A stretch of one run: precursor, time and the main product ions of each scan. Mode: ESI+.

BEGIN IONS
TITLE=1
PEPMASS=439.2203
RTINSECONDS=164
140.026 61
191.088 53
237.092 72
239.070 57
261.131 59
265.087 85
291.069 75
406.227 60
416.890 54
437.231 100
END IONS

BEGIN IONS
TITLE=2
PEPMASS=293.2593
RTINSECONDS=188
69.022 11
74.060 10
140.108 12
142.122 13
158.118 16
160.132 100
161.134 12
229.288 8
273.216 15
291.190 14
END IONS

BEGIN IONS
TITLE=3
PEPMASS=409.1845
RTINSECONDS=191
181.058 80
197.131 77
217.942 75
297.180 69
311.188 72
340.119 90
343.175 100
363.162 65
367.162 68
377.006 89
END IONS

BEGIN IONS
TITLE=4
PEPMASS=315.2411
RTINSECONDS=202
81.949 71
178.088 67
217.118 61
219.016 60
219.077 68
240.081 71
296.330 100
313.164 68
313.210 96
313.241 65
END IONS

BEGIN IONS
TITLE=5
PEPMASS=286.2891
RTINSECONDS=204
83.014 10
101.000 10
159.201 11
168.831 9
173.053 10
203.078 10
226.254 15
268.265 100
269.265 19
284.288 10
END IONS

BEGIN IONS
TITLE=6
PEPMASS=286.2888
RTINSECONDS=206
65.027 29
144.098 38
145.103 30
210.190 28
229.069 30
267.119 30
267.188 30
268.142 32
268.261 100
284.260 52
END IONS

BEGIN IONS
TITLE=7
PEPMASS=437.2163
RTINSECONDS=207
219.086 72
227.106 64
298.784 61
303.120 69
303.961 64
340.086 65
370.853 77
380.273 60
435.164 61
435.218 100
END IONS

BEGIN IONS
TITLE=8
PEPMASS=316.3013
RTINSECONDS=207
78.980 85
155.984 100
197.011 85
197.167 87
280.238 98
282.866 82
285.156 82
295.221 77
298.272 95
300.892 93
END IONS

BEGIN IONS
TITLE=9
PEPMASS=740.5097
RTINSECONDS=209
304.121 8
322.070 10
323.157 7
404.684 8
437.194 100
438.198 29
439.201 11
454.181 9
607.905 8
740.508 11
END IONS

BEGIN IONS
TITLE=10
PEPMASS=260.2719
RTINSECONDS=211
79.082 17
135.941 19
149.014 17
160.915 20
180.949 19
182.041 20
218.103 19
218.780 25
219.175 37
242.247 100
END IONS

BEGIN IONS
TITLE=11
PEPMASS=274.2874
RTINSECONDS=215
145.062 48
159.068 38
165.905 38
169.049 48
181.088 41
211.025 41
226.256 100
249.101 38
256.271 44
272.254 92
END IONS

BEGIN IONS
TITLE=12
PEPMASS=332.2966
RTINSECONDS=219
122.081 94
135.010 44
135.115 38
212.230 35
249.186 34
250.859 36
260.254 51
284.257 100
311.181 40
330.298 61
END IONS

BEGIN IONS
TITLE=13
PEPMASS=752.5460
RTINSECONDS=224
226.951 5
265.240 5
337.231 24
338.238 6
338.302 5
437.193 100
438.195 45
439.197 7
453.172 5
606.498 5
END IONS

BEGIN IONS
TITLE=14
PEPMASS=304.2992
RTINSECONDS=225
107.965 52
125.061 54
129.988 46
133.043 56
179.898 46
251.840 44
256.181 100
256.267 43
257.268 42
286.284 41
END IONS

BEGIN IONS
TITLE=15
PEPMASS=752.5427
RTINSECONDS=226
252.128 4
266.249 4
281.295 6
337.233 15
338.236 9
339.305 6
366.019 4
436.260 4
437.193 100
438.195 43
END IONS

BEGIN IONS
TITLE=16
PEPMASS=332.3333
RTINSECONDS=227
118.082 26
119.089 29
122.081 100
159.035 27
191.177 33
217.886 28
272.903 26
274.285 29
277.932 33
288.928 28
END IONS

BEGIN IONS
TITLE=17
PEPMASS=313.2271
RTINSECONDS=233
158.995 78
178.966 74
196.166 85
229.958 83
235.122 74
237.152 78
239.988 100
271.049 86
277.183 97
311.203 76
END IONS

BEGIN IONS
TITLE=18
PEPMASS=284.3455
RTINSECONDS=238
172.201 75
175.059 77
215.929 75
220.872 77
221.932 72
238.936 75
240.004 84
242.250 80
268.299 75
275.229 100
END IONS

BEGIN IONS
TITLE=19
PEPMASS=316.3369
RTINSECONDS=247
100.075 5
104.073 5
108.089 5
142.947 5
144.000 5
247.912 5
273.999 5
291.898 6
314.080 5
314.303 100
END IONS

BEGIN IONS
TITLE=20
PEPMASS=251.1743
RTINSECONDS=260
95.083 78
113.060 75
117.995 76
134.867 78
149.024 98
169.100 86
191.179 98
233.183 93
239.957 100
249.147 92
END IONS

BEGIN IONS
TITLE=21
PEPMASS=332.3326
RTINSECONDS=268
97.090 5
112.086 6
116.068 9
122.082 7
198.163 5
226.909 5
284.293 31
289.153 8
311.732 6
330.300 100
END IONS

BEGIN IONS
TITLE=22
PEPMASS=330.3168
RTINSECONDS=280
103.066 97
135.002 68
171.039 63
176.039 68
225.078 100
229.750 62
259.935 62
289.160 85
306.123 65
328.297 100
END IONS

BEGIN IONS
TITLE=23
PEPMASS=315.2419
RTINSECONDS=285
176.943 46
194.956 45
211.063 51
258.025 45
259.132 47
268.996 48
272.956 49
295.208 45
299.893 47
313.212 100
END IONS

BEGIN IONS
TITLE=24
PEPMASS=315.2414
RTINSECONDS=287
139.855 33
151.068 36
175.074 27
184.226 27
244.877 33
255.946 27
273.956 28
282.077 30
313.210 100
313.357 39
END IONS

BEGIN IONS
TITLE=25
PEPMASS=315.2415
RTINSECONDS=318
173.223 52
223.770 54
244.236 44
248.138 44
261.112 44
264.742 44
268.184 50
282.251 44
296.197 43
313.209 100
END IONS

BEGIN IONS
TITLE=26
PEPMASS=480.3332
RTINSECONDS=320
97.108 7
198.051 9
216.059 11
247.239 7
308.295 8
339.288 100
340.293 27
419.252 17
462.297 33
463.304 13
END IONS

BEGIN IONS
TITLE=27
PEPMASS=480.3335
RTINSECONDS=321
213.106 7
265.182 7
265.254 10
308.294 15
339.290 100
340.295 19
419.255 13
420.252 9
462.295 53
463.298 14
END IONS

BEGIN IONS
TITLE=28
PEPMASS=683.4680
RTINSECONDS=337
133.082 100
197.978 71
259.164 79
365.916 86
366.137 78
384.143 71
428.816 71
575.903 71
590.292 83
681.168 76
END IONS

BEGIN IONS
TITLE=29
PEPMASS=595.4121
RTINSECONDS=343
129.150 100
171.021 81
297.157 82
321.222 74
331.171 71
387.086 82
403.229 76
404.945 74
503.247 89
529.312 77
END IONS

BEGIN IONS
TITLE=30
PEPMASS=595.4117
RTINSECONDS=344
287.145 75
294.262 61
306.848 67
306.890 68
313.160 68
331.132 56
410.961 59
427.298 58
577.829 59
591.426 100
END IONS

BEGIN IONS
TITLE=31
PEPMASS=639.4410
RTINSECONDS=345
287.155 85
305.125 92
337.801 81
365.146 85
534.894 100
553.306 77
554.285 81
569.323 81
597.813 82
630.166 77
END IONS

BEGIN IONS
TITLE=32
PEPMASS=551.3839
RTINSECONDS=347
156.078 100
218.080 75
244.114 76
262.944 75
277.209 78
341.956 80
397.817 83
476.997 78
485.350 76
510.970 78
END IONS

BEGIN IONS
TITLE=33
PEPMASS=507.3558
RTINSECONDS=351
142.058 100
155.068 70
171.059 76
231.139 64
285.136 69
289.188 62
421.114 77
423.225 59
437.088 76
505.314 84
END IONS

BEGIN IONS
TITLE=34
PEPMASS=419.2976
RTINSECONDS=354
142.056 78
156.954 78
198.957 100
210.967 79
232.126 81
308.988 81
312.330 97
356.178 83
408.266 91
416.276 81
END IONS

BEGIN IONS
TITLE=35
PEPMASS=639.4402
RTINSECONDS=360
165.096 86
183.110 81
253.181 100
283.754 85
363.147 78
456.249 80
574.930 93
582.992 80
613.620 95
637.821 88
END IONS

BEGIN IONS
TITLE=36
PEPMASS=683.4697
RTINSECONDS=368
74.903 48
107.088 46
123.878 45
156.083 41
365.163 38
574.877 49
597.200 42
644.172 47
656.736 41
679.483 100
END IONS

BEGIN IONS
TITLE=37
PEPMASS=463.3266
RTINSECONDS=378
171.070 100
188.184 57
232.894 58
338.756 54
349.172 67
351.981 53
369.097 67
369.453 53
385.721 56
459.996 62
END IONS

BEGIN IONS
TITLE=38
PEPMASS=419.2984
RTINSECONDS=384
136.080 77
138.098 77
171.070 85
184.942 100
205.218 77
286.262 83
309.009 68
356.839 73
401.361 100
413.348 78
END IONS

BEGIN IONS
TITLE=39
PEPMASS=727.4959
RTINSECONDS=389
95.085 72
331.224 72
335.221 98
339.221 82
521.231 73
539.102 70
590.534 80
672.777 100
682.821 77
686.438 68
END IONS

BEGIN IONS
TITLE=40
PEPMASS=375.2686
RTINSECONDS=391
207.133 60
269.215 60
278.891 68
289.994 62
298.915 62
309.203 100
312.035 60
331.222 79
333.932 78
373.266 70
END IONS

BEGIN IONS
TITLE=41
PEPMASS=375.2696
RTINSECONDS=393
161.804 68
218.148 56
227.173 68
315.190 65
319.042 56
329.139 52
330.039 56
357.798 62
373.175 100
373.213 64
END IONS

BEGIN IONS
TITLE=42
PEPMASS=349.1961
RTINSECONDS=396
92.972 52
219.171 56
237.253 69
291.158 49
291.188 60
304.291 49
305.925 55
309.208 100
320.163 67
328.162 60
END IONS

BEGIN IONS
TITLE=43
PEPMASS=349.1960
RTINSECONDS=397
117.876 61
173.100 69
201.149 75
201.231 55
207.015 57
212.044 57
219.912 64
274.019 59
305.247 78
309.205 100
END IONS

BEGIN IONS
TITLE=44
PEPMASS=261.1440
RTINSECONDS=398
123.124 26
128.166 30
175.064 100
175.143 24
176.070 40
189.078 22
202.010 25
208.056 24
259.072 37
259.115 57
END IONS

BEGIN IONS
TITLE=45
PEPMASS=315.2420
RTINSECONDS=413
111.031 23
149.060 44
164.904 19
216.924 22
219.870 21
290.944 20
297.331 22
313.037 25
313.167 22
313.232 100
END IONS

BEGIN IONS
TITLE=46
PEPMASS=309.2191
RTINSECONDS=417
55.051 46
125.948 56
195.097 43
207.969 46
223.115 51
225.126 51
241.884 43
281.158 47
307.187 100
307.212 68
END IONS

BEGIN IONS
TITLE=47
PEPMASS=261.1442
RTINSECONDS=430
107.041 29
122.102 43
175.060 100
175.113 31
185.010 29
188.070 51
189.083 29
213.873 32
231.169 28
259.121 29
END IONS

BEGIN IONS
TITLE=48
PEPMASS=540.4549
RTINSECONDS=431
134.996 61
169.089 43
179.144 50
228.927 48
245.992 46
256.264 45
270.282 100
270.984 43
320.868 46
507.496 48
END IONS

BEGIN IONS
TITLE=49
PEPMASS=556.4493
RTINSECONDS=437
151.073 42
153.088 33
155.108 87
169.088 65
191.138 36
195.106 34
197.081 42
297.168 100
388.900 33
423.969 39
END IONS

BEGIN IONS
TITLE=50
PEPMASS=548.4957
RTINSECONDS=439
204.154 10
219.174 100
220.180 10
221.188 13
270.276 74
325.885 10
328.166 10
393.000 10
545.431 11
546.450 10
END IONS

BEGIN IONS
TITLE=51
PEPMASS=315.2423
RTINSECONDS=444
133.995 37
188.073 44
190.116 53
249.145 36
254.068 47
254.236 43
272.295 36
296.327 51
313.205 100
313.354 67
END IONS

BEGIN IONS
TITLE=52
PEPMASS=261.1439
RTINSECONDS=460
88.903 33
155.907 35
175.065 100
176.066 37
188.072 33
189.869 31
217.863 33
259.079 51
259.187 36
259.222 33
END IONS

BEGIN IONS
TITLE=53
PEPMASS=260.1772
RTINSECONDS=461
113.149 17
175.063 100
175.140 18
176.068 22
187.053 17
188.070 33
208.139 18
225.972 18
258.102 18
258.192 18
END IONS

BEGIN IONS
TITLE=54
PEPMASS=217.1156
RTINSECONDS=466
53.967 50
79.993 54
154.131 51
181.085 55
182.083 60
185.110 57
202.093 52
203.907 60
215.085 100
215.126 91
END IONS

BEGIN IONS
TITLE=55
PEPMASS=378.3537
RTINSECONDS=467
112.093 100
173.095 90
194.121 92
311.187 85
311.269 100
324.683 77
337.180 84
370.268 76
376.242 87
376.316 84
END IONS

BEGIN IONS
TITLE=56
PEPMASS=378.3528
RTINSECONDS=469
191.188 86
239.292 88
254.913 90
257.866 100
269.996 83
293.174 71
311.922 75
375.212 73
376.257 68
376.313 80
END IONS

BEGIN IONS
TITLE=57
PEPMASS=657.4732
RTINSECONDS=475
219.186 24
267.120 32
323.186 100
324.184 17
415.172 23
433.185 19
471.241 23
489.247 47
527.294 25
545.309 48
END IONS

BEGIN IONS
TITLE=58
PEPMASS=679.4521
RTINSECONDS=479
135.008 50
353.262 75
371.054 52
535.469 82
546.307 48
546.351 60
596.963 53
677.413 91
677.488 100
677.585 60
END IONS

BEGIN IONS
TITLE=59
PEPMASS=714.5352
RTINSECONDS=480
163.144 8
173.022 8
219.175 9
226.949 9
227.965 8
567.958 8
576.190 10
577.518 100
578.519 32
712.431 8
END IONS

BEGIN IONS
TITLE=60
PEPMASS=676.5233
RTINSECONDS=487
152.881 53
175.098 51
267.120 100
323.187 77
401.254 58
527.303 62
535.470 52
537.486 50
545.317 64
615.835 51
END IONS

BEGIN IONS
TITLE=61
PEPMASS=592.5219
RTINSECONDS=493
203.143 13
219.174 100
219.201 13
220.175 50
298.311 22
525.280 13
573.411 15
589.430 33
590.424 31
590.805 13
END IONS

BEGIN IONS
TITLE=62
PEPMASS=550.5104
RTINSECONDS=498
133.063 69
219.175 89
220.180 53
224.157 53
226.948 49
284.292 51
332.313 100
333.315 70
412.863 59
505.276 46
END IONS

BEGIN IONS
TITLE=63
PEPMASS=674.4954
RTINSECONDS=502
189.165 30
192.118 30
323.190 66
337.026 31
545.307 39
581.243 70
637.303 71
671.425 41
672.423 32
672.931 100
END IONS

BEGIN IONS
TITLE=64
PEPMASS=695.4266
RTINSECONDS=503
165.162 17
226.950 16
239.234 21
472.913 14
551.498 100
552.505 59
553.255 14
578.848 15
659.281 40
691.582 27
END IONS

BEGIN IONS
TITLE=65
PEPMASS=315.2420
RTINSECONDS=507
74.914 58
77.016 56
188.076 57
209.908 86
257.228 64
295.236 66
306.298 62
307.748 65
307.818 78
313.209 100
END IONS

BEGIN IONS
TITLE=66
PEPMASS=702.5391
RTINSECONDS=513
226.953 19
553.252 15
561.485 40
562.499 16
563.500 9
659.286 100
660.288 32
661.290 20
699.482 10
700.949 10
END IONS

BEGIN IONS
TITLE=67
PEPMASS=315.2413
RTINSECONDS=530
102.055 53
136.041 56
188.149 56
243.279 63
248.900 56
253.207 49
272.164 48
283.188 57
297.297 48
313.206 100
END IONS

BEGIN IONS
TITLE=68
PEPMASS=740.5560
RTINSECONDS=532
120.965 59
164.010 39
226.952 23
240.241 22
577.516 100
578.522 42
600.507 32
603.535 54
604.530 27
737.511 28
END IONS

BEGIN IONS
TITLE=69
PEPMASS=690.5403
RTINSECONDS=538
265.251 8
282.277 10
308.291 10
339.290 11
409.338 12
549.487 100
550.491 53
551.498 32
686.467 9
687.475 21
END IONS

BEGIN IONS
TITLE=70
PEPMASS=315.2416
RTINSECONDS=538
95.083 33
139.007 29
179.176 30
193.132 31
269.872 27
273.914 44
295.206 31
296.342 34
313.209 100
313.360 45
END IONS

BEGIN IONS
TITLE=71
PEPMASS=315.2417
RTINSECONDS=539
106.952 97
147.066 69
186.005 64
202.996 66
267.039 76
313.129 70
313.182 75
313.207 100
313.362 85
313.390 69
END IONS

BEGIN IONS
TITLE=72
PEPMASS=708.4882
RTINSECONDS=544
120.963 61
164.006 100
185.997 27
387.179 34
415.227 32
549.484 74
550.487 45
571.471 55
575.913 33
669.446 39
END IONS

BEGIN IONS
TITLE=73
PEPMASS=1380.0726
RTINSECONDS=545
173.080 7
174.029 8
549.488 100
550.491 51
551.493 19
690.500 11
691.500 13
692.517 10
714.498 15
894.912 7
END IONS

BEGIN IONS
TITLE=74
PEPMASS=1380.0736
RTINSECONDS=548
226.960 6
524.917 8
549.485 100
550.488 51
551.499 9
575.522 6
577.520 6
653.589 6
690.498 17
735.505 6
END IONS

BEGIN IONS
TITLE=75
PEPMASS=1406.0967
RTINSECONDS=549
549.486 100
550.492 46
575.502 86
576.504 20
578.522 13
690.506 14
712.485 21
713.502 14
716.512 19
760.475 16
END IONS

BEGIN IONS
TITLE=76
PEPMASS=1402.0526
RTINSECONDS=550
549.482 100
550.491 29
575.500 74
576.505 49
577.518 17
578.519 20
690.507 24
712.487 28
713.489 15
716.518 29
END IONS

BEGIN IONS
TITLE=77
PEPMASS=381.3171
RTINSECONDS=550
138.936 72
183.916 67
192.958 75
202.225 71
298.289 79
314.817 74
323.225 71
338.350 72
379.205 100
379.286 100
END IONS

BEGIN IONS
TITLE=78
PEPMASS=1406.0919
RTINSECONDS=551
549.485 100
550.487 27
551.497 12
575.503 66
576.504 33
577.513 18
578.518 9
690.504 12
712.487 22
716.517 14
END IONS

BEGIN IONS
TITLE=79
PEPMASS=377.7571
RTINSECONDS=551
136.931 44
154.942 70
237.029 43
254.268 47
267.269 59
341.301 100
342.308 55
358.243 61
359.314 62
375.126 82
END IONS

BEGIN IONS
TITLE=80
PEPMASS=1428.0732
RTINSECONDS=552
164.012 9
550.479 8
575.502 100
576.507 28
577.511 25
712.484 16
713.499 10
715.499 8
716.520 23
738.504 29
END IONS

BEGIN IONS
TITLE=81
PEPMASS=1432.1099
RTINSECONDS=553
280.271 10
575.504 100
576.507 69
577.513 29
712.485 15
713.480 12
716.519 22
717.522 18
738.504 12
739.506 10
END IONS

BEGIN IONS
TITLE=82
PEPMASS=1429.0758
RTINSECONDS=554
549.486 6
575.500 100
576.505 28
577.518 19
712.489 8
713.490 7
716.523 16
717.524 8
738.498 8
739.501 8
END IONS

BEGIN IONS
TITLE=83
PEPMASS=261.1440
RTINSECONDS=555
97.868 39
114.156 54
123.102 39
131.000 83
146.058 41
188.066 100
190.078 43
220.928 41
222.837 41
253.808 41
END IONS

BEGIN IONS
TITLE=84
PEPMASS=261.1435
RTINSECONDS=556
164.004 27
175.063 100
180.155 29
203.039 26
203.067 23
208.146 31
217.151 32
226.146 23
258.870 25
259.116 23
END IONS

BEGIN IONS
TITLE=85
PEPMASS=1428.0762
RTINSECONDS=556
575.502 100
576.505 40
577.516 11
578.516 5
712.490 9
716.518 12
717.529 9
719.534 4
738.501 10
739.501 5
END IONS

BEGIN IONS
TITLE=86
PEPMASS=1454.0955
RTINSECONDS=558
164.018 12
184.078 11
576.495 15
577.516 11
591.533 12
735.463 10
738.500 100
739.506 35
760.485 18
761.481 13
END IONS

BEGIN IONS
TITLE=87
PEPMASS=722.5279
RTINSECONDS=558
111.115 8
265.250 7
393.252 8
576.504 21
577.512 100
578.519 53
579.523 22
718.531 35
719.540 38
720.541 13
END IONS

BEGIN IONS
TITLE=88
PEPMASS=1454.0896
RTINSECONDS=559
164.008 12
205.045 8
338.973 7
575.500 9
695.462 7
734.473 20
738.501 100
739.507 41
760.493 11
761.472 11
END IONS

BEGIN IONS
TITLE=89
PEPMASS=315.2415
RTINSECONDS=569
134.106 25
141.845 24
157.037 27
200.005 28
223.202 27
243.047 29
277.820 25
290.778 24
313.210 100
313.365 28
END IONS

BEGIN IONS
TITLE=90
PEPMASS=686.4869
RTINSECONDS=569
158.968 4
239.238 9
311.260 5
549.487 100
550.488 20
596.497 4
683.432 14
683.962 7
684.429 11
684.476 8
END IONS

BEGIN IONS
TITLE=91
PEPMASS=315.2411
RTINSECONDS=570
147.065 74
171.013 90
240.100 90
266.214 62
284.099 74
289.914 100
296.335 78
313.126 74
313.238 79
313.343 76
END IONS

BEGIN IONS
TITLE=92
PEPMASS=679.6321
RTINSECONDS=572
115.086 100
133.099 38
174.026 36
184.891 41
219.240 37
378.333 45
379.351 37
642.438 39
677.487 38
677.825 42
END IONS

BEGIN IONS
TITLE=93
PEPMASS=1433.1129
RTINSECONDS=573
575.502 100
576.505 43
577.517 24
578.521 7
712.499 3
716.517 12
717.537 6
718.536 5
738.500 11
1081.598 3
END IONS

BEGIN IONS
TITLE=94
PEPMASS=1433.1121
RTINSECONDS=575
391.227 4
575.503 100
575.693 4
576.506 33
577.513 18
578.523 10
716.523 15
717.528 7
739.507 4
760.473 4
END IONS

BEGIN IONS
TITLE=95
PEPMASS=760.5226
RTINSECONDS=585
167.981 31
184.073 100
327.224 33
413.204 46
427.271 27
478.225 56
506.263 35
617.549 32
756.511 27
758.566 76
END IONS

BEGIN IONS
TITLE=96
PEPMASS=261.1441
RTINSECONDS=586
70.984 47
146.061 54
147.078 52
175.062 95
189.087 46
217.145 46
230.243 68
259.078 100
259.118 91
259.162 50
END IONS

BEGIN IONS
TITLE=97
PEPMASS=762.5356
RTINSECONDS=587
167.979 19
184.072 34
209.186 12
413.207 30
435.189 13
478.234 21
758.560 14
759.560 23
760.490 100
760.570 28
END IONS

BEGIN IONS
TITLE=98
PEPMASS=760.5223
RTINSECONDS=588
167.978 43
184.073 100
299.193 34
327.225 29
413.204 73
463.216 32
478.232 28
506.260 54
757.523 33
758.560 39
END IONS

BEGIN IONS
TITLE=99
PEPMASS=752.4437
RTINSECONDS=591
301.140 18
413.264 20
414.273 22
578.530 9
693.349 9
709.378 100
710.385 53
711.379 65
711.505 12
712.379 24
END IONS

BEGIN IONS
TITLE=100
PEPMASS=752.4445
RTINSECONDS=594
413.265 59
414.266 20
415.271 12
693.352 11
695.337 10
709.379 100
710.385 46
711.379 77
712.377 27
713.386 13
END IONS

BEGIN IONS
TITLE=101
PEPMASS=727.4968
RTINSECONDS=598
108.953 55
158.966 57
205.074 64
215.091 55
244.143 63
311.297 55
337.198 72
591.536 100
685.439 63
686.424 84
END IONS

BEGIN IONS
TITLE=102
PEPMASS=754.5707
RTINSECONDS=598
184.072 26
413.266 42
414.268 60
694.365 15
709.372 73
710.382 56
711.377 100
712.383 76
713.385 25
752.412 20
END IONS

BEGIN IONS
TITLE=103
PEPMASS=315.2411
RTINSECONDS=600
86.937 34
216.128 28
253.175 31
281.189 36
289.887 29
299.315 32
299.914 37
300.731 38
313.212 100
313.357 49
END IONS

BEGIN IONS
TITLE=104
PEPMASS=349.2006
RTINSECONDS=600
123.082 73
142.118 58
148.856 61
195.028 56
216.158 63
318.163 62
331.255 62
347.128 62
347.161 100
347.246 66
END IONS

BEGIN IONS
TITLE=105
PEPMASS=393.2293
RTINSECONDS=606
113.129 27
149.023 100
150.025 38
211.780 26
223.092 28
251.137 26
255.297 40
300.013 26
347.791 28
391.200 39
END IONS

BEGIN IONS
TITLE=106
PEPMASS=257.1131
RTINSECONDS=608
163.144 87
171.974 74
175.064 100
239.061 67
249.827 65
255.179 85
END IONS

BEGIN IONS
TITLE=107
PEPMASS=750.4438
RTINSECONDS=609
301.141 9
361.326 6
413.266 71
414.267 19
693.339 15
709.379 100
710.380 49
711.380 65
712.383 19
713.388 11
END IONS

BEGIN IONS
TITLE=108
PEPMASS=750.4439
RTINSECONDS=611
301.139 5
413.265 52
414.268 11
415.271 8
683.448 5
709.379 100
710.383 49
711.381 77
712.379 23
713.386 8
END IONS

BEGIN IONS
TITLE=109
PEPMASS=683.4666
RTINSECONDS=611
159.076 86
165.160 80
261.737 75
295.192 90
360.328 86
545.000 78
600.293 75
617.555 75
635.332 100
641.753 95
END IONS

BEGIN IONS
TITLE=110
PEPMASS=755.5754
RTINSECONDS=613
184.073 38
413.205 17
415.280 16
478.228 29
699.402 16
710.380 53
711.378 100
712.379 88
713.384 30
714.396 25
END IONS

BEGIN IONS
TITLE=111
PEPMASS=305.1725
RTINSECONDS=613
89.972 57
164.941 56
194.995 57
239.921 71
256.870 87
294.970 53
303.102 100
303.152 62
303.196 68
END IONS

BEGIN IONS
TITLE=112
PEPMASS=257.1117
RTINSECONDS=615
113.049 62
120.001 72
139.119 100
175.064 78
177.110 79
184.194 79
189.089 66
227.092 66
239.142 86
255.144 86
END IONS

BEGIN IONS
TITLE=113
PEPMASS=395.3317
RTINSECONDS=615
213.141 8
260.008 8
311.255 8
324.285 8
349.185 9
357.784 8
386.284 12
392.200 9
393.208 100
393.301 11
END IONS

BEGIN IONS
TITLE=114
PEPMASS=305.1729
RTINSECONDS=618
114.065 44
150.026 37
181.051 41
206.109 41
237.999 36
273.782 51
278.988 41
302.134 37
303.106 100
303.144 36
END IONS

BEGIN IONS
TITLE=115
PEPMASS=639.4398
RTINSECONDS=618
123.115 49
155.064 44
200.101 46
226.950 97
262.101 58
303.061 57
437.197 49
553.327 43
569.315 100
637.264 48
END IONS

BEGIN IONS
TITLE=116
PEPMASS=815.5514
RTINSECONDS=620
135.025 59
228.949 57
270.977 100
432.389 56
544.935 56
618.257 54
676.872 85
688.960 53
759.060 63
811.453 66
END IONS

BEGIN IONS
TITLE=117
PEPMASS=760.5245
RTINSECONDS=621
184.072 100
197.976 29
270.988 29
327.234 32
413.206 35
414.219 36
441.234 64
478.227 39
756.455 27
758.567 29
END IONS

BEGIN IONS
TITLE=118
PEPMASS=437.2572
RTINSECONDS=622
210.113 82
270.313 98
310.974 84
329.779 100
352.071 87
356.246 82
381.198 76
398.938 76
435.131 80
435.235 100
END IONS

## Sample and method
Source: Pseudomonas
Mass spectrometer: maXis
Study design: Pseudomonas isolates from human cystic fibrosis lungs were cultured and extracted with ethyl acetate or methanol for metabolomics. Controls are solvent or medium blanks. The design compares extraction solvents across isolates.
Preparation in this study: Bacterial cultures extracted with ethyl acetate or methanol; LC-MS on a maXis qTOF.
Extract: ethyl acetate
Data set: Pseudomonas Isolates HumanLung CF
MassIVE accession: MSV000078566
